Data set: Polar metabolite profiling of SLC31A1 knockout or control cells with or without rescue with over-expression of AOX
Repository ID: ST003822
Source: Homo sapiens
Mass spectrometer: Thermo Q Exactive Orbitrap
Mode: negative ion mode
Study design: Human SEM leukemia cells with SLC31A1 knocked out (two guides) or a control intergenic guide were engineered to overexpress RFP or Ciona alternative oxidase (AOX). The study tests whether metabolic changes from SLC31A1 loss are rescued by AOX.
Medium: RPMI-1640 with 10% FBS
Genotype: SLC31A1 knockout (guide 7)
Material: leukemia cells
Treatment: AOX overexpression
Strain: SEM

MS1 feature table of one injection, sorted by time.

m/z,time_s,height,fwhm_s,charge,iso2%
348.063,522,1.0e6,7,-,-
347.044,522,8.4e5,7,-,-
318.052,522,2.6e5,6,-,-
331.049,522,2.4e5,7,-,-
448.079,522,8.2e4,10,-,-
76.970,522,5.1e5,28,-,-
449.075,522,4.9e5,9,1,-
421.062,522,3.9e5,13,1,-
391.053,522,2.5e5,4,1,-
347.026,522,2.3e5,4,-,-
153.031,522,1.9e5,10,-,-
361.023,522,1.8e5,7,-,-
142.015,522,1.7e5,19,-,-
413.095,522,1.7e5,4,-,-
229.083,522,1.7e5,6,-,-
495.079,522,1.6e5,9,-,-
420.084,522,1.4e5,3,-,-
294.070,522,1.1e5,10,-,-
408.087,522,1.1e5,4,-,-
254.079,522,1.1e5,4,-,-
110.025,523,3.9e5,12,-,-
217.036,523,3.8e5,15,-,-
405.068,523,3.7e5,13,-,-
429.049,523,2.7e5,6,-,-
454.157,523,2.0e5,4,-,-
455.107,523,1.7e5,4,-,-
445.078,523,1.7e5,4,-,-
471.099,523,1.7e5,4,-,-
317.052,523,1.7e5,4,-,-
365.073,523,1.6e5,6,-,-
376.042,525,2.3e5,9,-,-
557.143,525,8.2e4,10,-,-
432.129,525,4.8e5,9,-,-
608.161,525,4.4e5,9,1,-
489.069,525,3.7e5,12,1,-
319.080,525,3.5e5,4,-,-
233.031,525,3.3e5,4,-,-
523.074,525,3.3e5,6,-,-
345.083,525,2.8e5,4,-,-
428.096,525,2.5e5,16,-,-
